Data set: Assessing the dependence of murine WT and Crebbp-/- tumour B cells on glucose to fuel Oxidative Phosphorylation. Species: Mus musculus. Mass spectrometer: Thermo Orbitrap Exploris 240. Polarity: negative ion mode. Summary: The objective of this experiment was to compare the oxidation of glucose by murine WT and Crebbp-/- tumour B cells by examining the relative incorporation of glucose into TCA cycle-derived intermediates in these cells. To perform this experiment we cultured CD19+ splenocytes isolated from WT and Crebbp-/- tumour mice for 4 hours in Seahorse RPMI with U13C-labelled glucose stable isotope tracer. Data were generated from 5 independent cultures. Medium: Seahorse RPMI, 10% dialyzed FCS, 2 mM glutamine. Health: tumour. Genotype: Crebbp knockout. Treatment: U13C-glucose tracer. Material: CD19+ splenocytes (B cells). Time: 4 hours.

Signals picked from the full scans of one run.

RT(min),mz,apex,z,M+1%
6.46,200.932,4.0e4,-,-
6.47,784.150,1.3e5,1,32
6.47,391.026,1.1e5,-,-
6.47,443.139,7.5e4,-,-
6.47,291.066,6.9e4,-,-
6.47,465.121,5.7e4,-,-
6.47,222.098,4.8e4,-,-
6.47,445.136,4.8e4,-,-
6.47,295.079,4.2e4,-,-
6.47,128.892,4.2e4,-,-
6.49,407.162,7.3e4,-,-
6.49,354.061,6.1e4,-,-
6.49,108.902,5.4e4,-,-
6.49,346.056,4.8e4,-,-
6.49,254.033,4.2e4,-,-
6.50,144.970,1.0e5,-,-
6.50,165.021,6.5e4,-,-
6.50,234.048,5.0e4,-,-
6.50,328.484,4.7e4,-,-
6.52,197.808,3.8e5,-,-
6.52,146.082,3.1e5,-,-
6.52,195.811,2.9e5,-,-
6.52,199.805,1.9e5,-,-
6.52,160.842,1.2e5,-,-
6.52,232.051,6.2e4,-,-
6.52,498.990,4.6e4,-,-
6.53,197.958,1.2e5,-,-
6.53,346.891,9.3e4,-,-
6.53,253.942,6.3e4,-,-
6.53,286.880,4.9e4,-,-
6.53,330.481,3.9e4,-,-
6.55,89.970,1.1e5,-,-
6.55,694.667,8.5e4,-,-
6.55,498.324,5.3e4,-,-
6.55,329.483,5.0e4,-,-
6.55,515.992,4.9e4,-,-
6.55,839.338,4.1e4,-,-
6.56,72.943,2.8e5,-,-
6.56,140.976,2.7e5,-,-
6.56,193.979,1.8e5,-,-
6.56,254.939,1.6e5,-,-
6.56,197.973,1.2e5,-,-
6.56,783.005,6.7e4,1,50
6.56,123.949,6.3e4,-,-
6.56,125.946,6.2e4,-,-
6.56,693.336,6.1e4,-,-
6.56,74.940,5.9e4,-,-
6.56,303.980,5.9e4,-,-
6.56,836.675,5.7e4,-,-
6.56,641.664,4.1e4,-,-
6.56,785.669,3.7e4,-,-
6.58,183.082,2.4e5,-,-
6.58,106.041,2.3e5,-,-
6.58,131.035,1.6e5,-,-
6.58,87.973,1.5e5,-,-
6.58,695.333,1.2e5,-,-
6.58,127.015,9.0e4,-,-
6.58,696.664,8.8e4,-,-
6.58,837.340,7.5e4,-,-
6.58,695.999,7.4e4,-,-
6.58,836.009,6.9e4,-,-
6.58,301.983,6.3e4,-,-
6.58,216.965,5.1e4,-,-
6.58,354.986,4.6e4,-,-
6.58,802.004,4.4e4,-,-
6.58,463.987,3.9e4,-,-
6.59,198.954,5.0e5,-,-
6.59,142.973,2.7e5,-,-
6.59,195.976,2.3e5,-,-
6.59,838.006,1.3e5,1,34
6.59,213.077,1.1e5,-,-
6.59,251.945,9.4e4,-,-
6.59,838.672,7.0e4,-,-
6.59,694.002,6.5e4,-,-
6.59,248.979,6.0e4,-,-
6.59,199.954,6.0e4,-,-
6.59,100.971,4.0e4,-,-
6.59,697.995,4.0e4,-,-
6.61,112.986,5.4e5,-,-
6.61,117.019,4.5e5,1,7
6.61,252.942,3.7e5,-,-
6.61,112.999,2.8e5,-,-
6.61,70.946,2.7e5,-,-
6.61,162.982,2.2e5,-,-
6.61,119.035,1.4e5,-,-
6.61,118.993,8.9e4,-,-
6.61,355.984,6.7e4,-,-
6.61,356.983,6.4e4,-,-
6.61,697.330,6.2e4,-,-
6.61,194.095,6.0e4,-,-
6.61,108.029,5.0e4,-,-
6.61,121.033,3.8e4,-,-
6.63,88.004,5.1e5,-,-
6.63,128.035,4.0e5,-,-
6.63,213.008,2.1e5,1,14
6.63,133.052,1.6e5,-,-
6.63,102.020,1.5e5,-,-
6.63,92.035,1.3e5,-,-
6.63,230.072,1.1e5,-,-
6.63,146.867,1.0e5,-,-
6.63,144.870,9.3e4,-,-
6.63,96.972,9.1e4,-,-
6.63,105.019,8.8e4,-,-
6.63,232.069,7.9e4,-,-
6.63,77.016,6.6e4,-,-
6.63,158.082,3.9e4,-,-
6.64,87.009,6.6e5,-,-
6.64,211.001,4.9e5,-,-
6.64,164.039,1.5e5,-,-
6.64,116.035,1.5e5,-,-
6.64,174.947,1.3e5,-,-
6.64,118.051,9.3e4,-,-
6.64,90.019,8.6e4,-,-
6.64,145.051,7.6e4,-,-
6.64,355.958,7.1e4,-,-
6.64,215.015,6.5e4,-,-
6.64,173.082,5.6e4,-,-
6.64,198.077,5.2e4,-,-
6.64,130.889,5.2e4,-,-
6.66,197.808,7.2e5,-,-
6.66,304.016,5.7e5,-,-
6.66,195.811,4.7e5,-,-
6.66,306.013,4.1e5,-,-
6.66,199.805,3.3e5,-,-
6.66,336.898,2.7e5,1,27
6.66,363.971,2.1e5,-,-
6.66,361.974,2.0e5,-,-
6.66,129.056,2.0e5,-,-
6.66,115.040,1.9e5,-,-
6.66,167.021,1.8e5,-,-
6.66,162.839,1.6e5,-,-
6.66,136.892,1.4e5,-,-
6.66,406.902,1.3e5,-,-
6.66,364.889,1.2e5,-,-
6.66,390.885,1.2e5,-,-
6.66,132.868,1.2e5,-,-
6.66,289.909,9.8e4,-,-
6.66,308.010,9.8e4,-,-
6.66,289.070,9.6e4,-,-
6.66,357.954,7.6e4,-,-
6.66,366.886,6.5e4,-,-
6.66,193.013,6.4e4,-,-
6.66,319.990,6.3e4,-,-
6.66,134.865,6.2e4,-,-
6.66,421.930,6.1e4,-,-
6.66,577.056,6.0e4,-,-
6.66,142.051,5.9e4,-,-
6.66,239.004,5.6e4,-,-
6.66,415.913,5.3e4,-,-
6.66,244.119,5.1e4,-,-
6.66,139.985,5.0e4,-,-
6.66,132.954,4.9e4,-,-
6.66,321.987,4.7e4,-,-
6.66,135.895,4.5e4,-,-
6.66,152.872,4.0e4,-,-
6.66,170.046,3.9e4,-,-
6.67,288.909,6.8e5,-,-
6.67,417.180,6.0e5,1,19
6.67,232.925,5.3e5,-,-
6.67,209.934,4.9e5,1,20
6.67,457.145,4.6e5,1,20
6.67,157.037,4.4e5,-,-
6.67,135.030,4.4e5,-,-
6.67,515.104,2.6e5,1,20
6.67,287.912,2.3e5,-,-
6.67,212.928,1.7e5,-,-
6.67,130.957,1.3e5,-,-
6.67,294.993,1.3e5,-,-
6.67,668.233,1.3e5,1,27
6.67,149.046,1.2e5,-,-
6.67,226.108,1.2e5,-,-
6.67,165.058,1.1e5,-,-
6.67,242.103,1.1e5,-,-
6.67,575.059,1.0e5,-,-
6.67,215.092,9.9e4,-,-
6.67,573.062,9.7e4,-,-
6.67,181.029,9.3e4,-,-
6.67,328.169,9.2e4,-,-
6.67,204.051,8.8e4,-,-
6.67,273.101,8.7e4,-,-
6.67,238.128,8.6e4,-,-
6.67,293.176,8.3e4,-,-
6.67,233.924,8.1e4,-,-
6.67,365.968,8.0e4,-,-
6.67,290.906,6.7e4,-,-
6.67,72.993,6.6e4,-,-
6.67,144.030,6.4e4,-,-
6.67,241.072,6.2e4,-,-
6.67,335.902,6.1e4,-,-
6.67,728.188,5.9e4,-,-
6.67,234.921,5.8e4,-,-
6.67,244.023,5.6e4,-,-
6.67,181.062,5.4e4,-,-
6.67,633.018,4.6e4,-,-
6.67,112.015,4.5e4,-,-
6.67,293.997,4.3e4,-,-
6.67,182.046,4.3e4,-,-
6.67,82.954,4.2e4,-,-
6.67,183.066,4.0e4,-,-
6.67,519.097,3.9e4,-,-
